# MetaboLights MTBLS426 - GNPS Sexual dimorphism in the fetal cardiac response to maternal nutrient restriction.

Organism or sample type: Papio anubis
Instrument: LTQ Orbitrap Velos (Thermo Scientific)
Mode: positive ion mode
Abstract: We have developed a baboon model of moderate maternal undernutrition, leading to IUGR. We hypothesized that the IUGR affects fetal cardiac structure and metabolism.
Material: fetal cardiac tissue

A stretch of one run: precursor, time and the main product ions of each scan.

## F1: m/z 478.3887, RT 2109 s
strong (>30%): 443.8398 460.7661 461.4661
medium (5-30%): 153.0251 195.1517 196.1918 369.6977 371.3178 404.7173 412.2482 415.3730 418.4706 419.3781 420.3472 442.5016 446.3643 447.8913 454.4555 455.3416 466.3502 469.2541 469.9758

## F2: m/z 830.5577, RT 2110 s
strong (>30%): 184.0204 689.6575 771.7363 798.6404 812.6797
medium (5-30%): 476.3495 562.3546 578.5445 644.6384 645.8533 657.6027 658.5562 670.6017 671.6660 684.6752 686.6077 723.5258 741.4213 780.6152 794.6896 796.7436 813.8049

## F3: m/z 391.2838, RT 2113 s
strong (>30%): 148.9851 279.1815
medium (5-30%): 71.0490 113.0577 167.0243 261.0534

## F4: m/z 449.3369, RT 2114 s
strong (>30%): 431.5107 432.5035
medium (5-30%): 167.1592 223.1909 239.2474 253.1945 345.3348 389.3560 390.0561 391.0995 393.2812 403.7391 404.4513 407.3045 408.2134 414.4971 419.9113 421.3279 429.3785 433.2244 438.3490 440.3475

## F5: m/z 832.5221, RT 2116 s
strong (>30%): 682.5139 782.7228 814.6281
medium (5-30%): 184.0064 341.3749 392.2916 641.6810 642.5938 647.6927 649.6894 660.5503 672.6285 673.6150 686.6445 688.6888 691.6222 714.6721 764.7064 773.6098 796.6499 798.6975 800.7211

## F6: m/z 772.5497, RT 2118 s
strong (>30%): 184.0908 754.7725
medium (5-30%): 631.6357 674.7700 729.5438 755.8327
weak (<5%): 613.7034 614.5399 648.6314 713.6422

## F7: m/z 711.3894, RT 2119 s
strong (>30%): 652.5928 653.5406
medium (5-30%): 339.3943 438.0616 612.6463 619.4127 635.0002 635.6399 639.8032 644.7685 649.8109 651.5964 684.8401 689.1895 693.0535 693.7760 694.7631
weak (<5%): 340.3908 475.3655 584.2724 599.3807 679.5630

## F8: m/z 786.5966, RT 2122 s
strong (>30%): 183.9984
medium (5-30%): 601.5883 645.7207 768.6605
weak (<5%): 769.7538 777.2690

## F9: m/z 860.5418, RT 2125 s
strong (>30%): 675.6592 801.6659 842.8198
medium (5-30%): 184.1720 207.8572 341.3660 464.4755 719.5998 732.6281 742.7971 753.0942 772.6658 773.7459 810.7359 814.5315 817.7014 824.7289 826.8747 828.6034 842.1583 843.9103 844.8425

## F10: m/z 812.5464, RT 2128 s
strong (>30%): 184.0167 627.6471 724.4758 753.5677 794.5854
medium (5-30%): 207.9714 605.7585 611.5546 629.6251 653.6104 671.6895 725.6606 734.1276 735.6053 752.6934 754.6687 762.6614 768.6948 776.5967 780.7589 795.5117
weak (<5%): 714.6058

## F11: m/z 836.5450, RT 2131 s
strong (>30%): 651.6223
medium (5-30%): 676.6283 736.7910 777.6634 793.6839 818.7936
weak (<5%): 183.9891 776.7057 800.9109 801.9846 802.7562 804.6292

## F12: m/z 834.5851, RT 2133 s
strong (>30%): 183.9907 649.6215 678.5542 734.5757 799.7182 800.7206 816.6896
medium (5-30%): 550.2451 635.7075 674.6428 684.6412 692.9911 693.6895 716.6941 736.7970 746.7474 747.6928 775.6947 784.6794 798.6757 802.7079 817.7197

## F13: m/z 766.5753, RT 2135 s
strong (>30%): 183.9846 625.7264 707.6790
medium (5-30%): 526.4979 630.2974 668.5655 734.6567 736.4104 748.6589 749.6074
weak (<5%): 177.0853 184.9311 669.4890 706.5439 721.5623 744.4847

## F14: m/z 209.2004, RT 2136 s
strong (>30%): 149.0467 191.1407
medium (5-30%): 109.1263 153.1253 163.1813 167.1993 168.1045 191.9157
weak (<5%): 166.1667

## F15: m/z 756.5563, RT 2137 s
strong (>30%): 184.0372 697.6235
medium (5-30%): 573.7288 615.6678 657.2592 698.5906 738.8112
weak (<5%): 364.3885 393.4617

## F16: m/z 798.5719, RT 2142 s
strong (>30%): 780.6375
medium (5-30%): 184.0191 392.3485 407.3500 558.4258 657.6902 658.5845 698.5966 762.7025
weak (<5%): 389.2920 639.6832 739.6959

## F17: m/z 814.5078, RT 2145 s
strong (>30%): 183.9445 629.7524 673.5874 796.6860
medium (5-30%): 341.3410 390.3759 624.4521 655.6472 726.5751 753.6080 754.6239 755.6073 771.6304 778.5862 780.7534 795.8744 797.6771
weak (<5%): 461.4320 637.6332 674.6660 725.5746 764.6185

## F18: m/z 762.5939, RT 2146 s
strong (>30%): 184.0173 577.6361 621.7056 744.6461
medium (5-30%): 185.0093 186.0859 478.0437 494.3791 638.7776 639.6942 662.6734 703.6203 726.6837 745.6312
weak (<5%): 222.9759 402.3984 438.4401 495.3427 524.4283 618.2885 622.8837 647.3240

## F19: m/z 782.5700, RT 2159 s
strong (>30%): 183.9818 723.5566
medium (5-30%): 591.3075 599.6220 641.5796 764.6013
weak (<5%): 724.5561

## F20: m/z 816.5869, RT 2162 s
strong (>30%): 184.0260 798.6904
medium (5-30%): 631.6718 675.7454 757.6868 782.7991
weak (<5%): 392.3683 639.5587 657.7407 780.6915 799.6914

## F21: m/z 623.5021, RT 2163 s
strong (>30%): 313.3392 341.3420 561.7297 563.1008 605.7042
medium (5-30%): 143.1298 155.1351 181.1415 189.1654 195.0912 197.1484 293.1984 327.2920 337.3746 349.3007 425.4482 478.7159 525.5332 547.3354 556.6539 565.6354 606.5544

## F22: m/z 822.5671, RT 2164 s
strong (>30%): 763.6407 804.7190
medium (5-30%): 184.0402 431.5029 518.5535 637.6337 639.7655 681.7586 699.6216 723.0434 786.7778
weak (<5%): 566.4748 683.5257 684.6284 762.6552 764.7344 779.7535 790.9177

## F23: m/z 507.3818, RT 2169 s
strong (>30%): 241.0782 243.0499 283.1047 479.4406 489.4537
medium (5-30%): 225.1204
weak (<5%): 227.1520 229.2161 255.1388 269.1794 295.3172 447.3730 449.1599 471.3647 490.4398

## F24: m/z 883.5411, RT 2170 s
strong (>30%): 623.7103 686.0776 798.6766 823.6516 824.7798 840.4586 847.7822 850.5096 865.5020 866.8050
medium (5-30%): 505.5112 557.5842 583.2604 601.6605 627.5769 631.6716 695.1689 698.6595 742.9069 759.7026 782.6964 866.1578

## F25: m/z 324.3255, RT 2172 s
strong (>30%): 264.0279 264.9183 283.1481 306.2620
medium (5-30%): 163.1696 202.1782 210.1861 248.2935 248.9948 268.2449 282.0843 296.9819
weak (<5%): 83.0413 100.1030 118.0872 177.0915 193.1884 280.3297 289.3582

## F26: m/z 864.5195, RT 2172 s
strong (>30%): 184.0730 341.3043 439.3410
medium (5-30%): 95.0854 99.0438 395.3152 485.3462 681.5039
weak (<5%): 147.1788 163.0626 203.1432 219.1564 267.2736 281.1390 311.0709 318.3448 701.3128

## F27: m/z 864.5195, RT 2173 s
strong (>30%): 341.3359 439.4164 580.4550 698.5386 846.7823
medium (5-30%): 453.5163 485.5434 557.2655 562.5237 608.6835 626.5486 634.2413 679.6720 681.6070 706.6418 723.6157 804.6607 805.6522 821.7217 828.7366 832.5770 847.6185

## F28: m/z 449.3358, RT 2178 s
strong (>30%): 431.4186
medium (5-30%): 165.1896 283.3482 303.2678 347.2833 349.7958 361.4306 375.3307 389.1924 391.3746 393.2326 398.3903 403.4976 408.1122 413.6726 418.7637 419.4276 426.9266 427.9179 432.3643 438.5117 440.8234

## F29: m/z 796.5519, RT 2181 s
strong (>30%): 184.0730 227.2002 613.4786
medium (5-30%): 146.9815 737.4711

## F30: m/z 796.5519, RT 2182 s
strong (>30%): 737.5674
medium (5-30%): 183.9711 227.1349 613.5734 655.5923 778.6113
weak (<5%): 738.6141

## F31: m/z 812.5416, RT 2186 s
strong (>30%): 627.7518 724.6536 753.5932 794.7247
medium (5-30%): 184.0388 388.2540 500.4975 585.4958 629.6688 643.5615 735.6141 795.7664
weak (<5%): 559.5106 611.6225 653.7892 723.8512 736.6631 754.6374

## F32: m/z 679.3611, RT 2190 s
strong (>30%): 283.2143 393.3833 661.6174 662.6816
medium (5-30%): 184.1742 251.7589 310.1358 329.2739 335.2668 369.7465 389.3080 391.3074 417.3660 530.5143 536.6154 547.5154 555.5375 603.3741 619.8332 621.5002 636.3392 671.1039

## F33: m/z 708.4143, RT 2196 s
strong (>30%): 184.0646 621.4675 647.8036 662.4776 678.5316 690.6798 691.6349
medium (5-30%): 186.1107 273.7105 392.3334 478.4660 489.3373 493.5646 507.7516 567.5186 583.6671 584.6193 610.6333 633.5071 649.7482 650.8256 665.3374

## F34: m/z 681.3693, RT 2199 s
strong (>30%): 621.4062 622.4567 663.6611
medium (5-30%): 184.2264 362.9033 393.2885 415.2617 433.4533 466.3533 481.2930 499.4910 552.5153 556.6022 557.6210 583.4600 599.7047 615.3237 635.3125 644.6489 662.6417 664.5583 673.0070

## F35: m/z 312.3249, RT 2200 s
strong (>30%): 253.2842 294.3303 295.3535
medium (5-30%): 121.0717 135.1170 144.0957 165.0249 183.1535 192.1581 236.9639 251.1614 252.2541 267.2552
weak (<5%): 95.0925 125.0961 234.7771 269.8583 271.0364 289.2415

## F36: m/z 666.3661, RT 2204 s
strong (>30%): 509.1847 621.3093
medium (5-30%): 271.2057 279.1140 335.1769 433.1539 453.1219 565.2476
weak (<5%): 223.0519

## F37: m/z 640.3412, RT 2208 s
strong (>30%): 622.5997 623.5777
medium (5-30%): 300.3102 318.2459 418.4501 438.3941 490.4406 555.3030 578.1967 580.6262 581.4845 582.6154 583.4484 584.4334 596.7396 599.8573 632.3839
weak (<5%): 184.2379 385.2905 464.3825 494.4438 595.8118

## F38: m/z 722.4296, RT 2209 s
strong (>30%): 250.1513 451.5512 464.5675 531.9823 581.5459 598.7264 662.6846 704.1876 704.9240 705.7680
medium (5-30%): 184.1104 466.5287 484.3727 573.6539 574.3331 597.5336 622.5616 623.5439 624.7852 651.0645 680.6910 700.3278

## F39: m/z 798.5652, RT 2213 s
strong (>30%): 184.0277 739.6437 780.7027
medium (5-30%): 392.2955 407.4167 530.4301 615.7231 639.8185 657.6447 738.8651
weak (<5%): 389.3506 558.5684 612.5479 640.5510 658.6964 755.8743 762.7079

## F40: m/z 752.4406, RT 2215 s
strong (>30%): 361.3561 392.3421 611.5931 734.6076
medium (5-30%): 184.0182 330.2518 389.3148 494.4137 512.3846 621.4747 629.6768 654.7017 685.8007 692.4767 693.6473 709.5682 735.6779
weak (<5%): 317.2959 525.0504 628.6666 696.9709 722.2845

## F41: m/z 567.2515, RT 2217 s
strong (>30%): 510.1892 511.1903 567.2510
medium (5-30%): 216.1470 223.0517 224.0545 271.2034 272.2110 273.2128 278.7176 279.1136 280.1176 281.1195 336.1803 337.1818 453.1422 454.1258 455.1302 551.3790
weak (<5%): 107.9997 118.8438 542.3335

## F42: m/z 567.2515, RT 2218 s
strong (>30%): 511.3076
medium (5-30%): 336.2859 337.2496 510.3590 549.5809 550.6379
weak (<5%): 271.3188 273.2736 454.2020 455.2844 509.7142

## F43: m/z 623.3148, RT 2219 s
strong (>30%): 434.1566 623.3158
medium (5-30%): 433.1536 435.1588
weak (<5%): 147.1167 148.1200 189.1636 223.0514 239.0465 244.9971 295.1090 296.1119 321.0286 377.0907 378.0942 510.1881 566.2495

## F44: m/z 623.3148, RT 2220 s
strong (>30%): 434.2209 511.2615 566.3885 567.3237
medium (5-30%): 242.1716 271.1295 272.1727 273.2011 335.1907 336.2024 337.2559 433.2179 435.2523 454.1825 510.2693
weak (<5%): 215.1494 241.1764 243.1678 279.1059 280.1869 377.1008 509.3080

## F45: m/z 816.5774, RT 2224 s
strong (>30%): 798.6708
medium (5-30%): 183.9995 461.3734 462.3257 631.7739 675.6437 716.6479 742.6792 757.6803 780.7446 782.7092
weak (<5%): 341.3423 392.3468 479.4542 657.4376 676.5473 799.6914

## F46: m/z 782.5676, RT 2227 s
strong (>30%): 184.0142 723.5879
medium (5-30%): 599.6038 641.6036 764.6406
weak (<5%): 722.8295

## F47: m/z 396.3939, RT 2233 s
strong (>30%): 378.4136 379.3195
medium (5-30%): 137.0824 140.0028 142.0032 212.1605 223.1489 251.2174 256.2310 269.2465 305.7378 307.3724 309.1102 333.3536 337.2525 339.2796 345.4044 353.2559 354.2762 355.8078 361.3641 369.7267

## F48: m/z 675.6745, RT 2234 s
strong (>30%): 173.1324 184.0728
medium (5-30%): 115.8707 133.0853 177.7909 191.1435 323.6565 325.9550 338.3398 489.8282 532.9548 668.1558

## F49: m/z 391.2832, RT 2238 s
strong (>30%): 148.9573 279.1675
medium (5-30%): 71.0675 113.0529 166.9845 261.2453 373.3458

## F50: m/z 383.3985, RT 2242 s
strong (>30%): 127.0252 239.2711 253.2396
medium (5-30%): 71.1053 99.0343 113.1441 257.3074 269.0807 271.3021 273.2464 293.3164 305.3164 323.2496 337.3828 347.3340 354.1846 366.4315 367.4248
weak (<5%): 225.2131 253.9544 281.3130 315.1774

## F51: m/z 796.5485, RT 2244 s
strong (>30%): 184.0006 737.5875 778.6445
medium (5-30%): 613.6570 655.5952 736.6145
weak (<5%): 698.6404 738.1972 787.4970

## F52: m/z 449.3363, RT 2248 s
strong (>30%): 431.3793
medium (5-30%): 136.9866 175.1558 269.0271 275.0048 277.2620 281.2392 323.3419 335.3129 353.4009 371.8528 389.4133 404.9332 407.3581 413.3619 418.7985 419.8690 433.2973 434.1187 438.3641
weak (<5%): 181.0123 309.2182

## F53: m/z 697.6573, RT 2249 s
strong (>30%): 599.6003 600.7358 679.6151 680.5173
medium (5-30%): 287.2778 335.3907 457.3768 573.8295 578.0096 585.4155 591.0590 591.6592 621.7355 629.8010 636.0831 637.3862 638.8521 645.9438 681.5914 688.6124 689.2438 691.2718

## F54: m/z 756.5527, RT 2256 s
strong (>30%): 184.0153 615.6292
medium (5-30%): 533.5288 697.6920 738.6058

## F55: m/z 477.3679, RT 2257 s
strong (>30%): 417.4560 419.3674 445.5234 459.3791 460.4125
medium (5-30%): 303.3409 341.3823 345.3546 371.3797 378.4490 379.6909 389.4002 390.3955 403.3957 409.4592 432.3030 433.3470 435.1511 441.7271 455.3781 461.4094 469.1458

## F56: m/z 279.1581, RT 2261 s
strong (>30%): 148.9743 167.0367 205.0625
medium (5-30%): 233.1277 261.2520
weak (<5%): 123.1541 219.1237 237.0919

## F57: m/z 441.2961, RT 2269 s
strong (>30%): 129.0097 269.2061 287.3226 301.3261 315.2543 333.7641 381.2966 423.2785 424.4530 432.3862 433.3859
medium (5-30%): 184.0897 245.2374 283.2625 319.3794 323.2777 331.6854 366.4489 383.3756 397.2597 421.4112 430.7921

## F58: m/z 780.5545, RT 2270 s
strong (>30%): 183.9724 639.5583 721.5978 762.6412
medium (5-30%): 597.6330
weak (<5%): 389.2833 392.4059 657.4302 695.7106 722.6451 737.5815 763.7186

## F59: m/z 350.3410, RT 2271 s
strong (>30%): 86.1217 168.1106 280.2075 290.1262 315.3174 333.2514 334.2999
medium (5-30%): 111.9827 169.1027 194.2493 209.2108 238.0920 243.0987 276.2505 289.2971 291.9559 318.2578 325.9582 335.1563

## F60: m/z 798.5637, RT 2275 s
strong (>30%): 183.9957 739.5876 780.6518
medium (5-30%): 407.2897 639.4866 657.6120 658.5888 738.6411
weak (<5%): 184.9547 558.4113 615.6127 618.6010 755.6246 762.6155
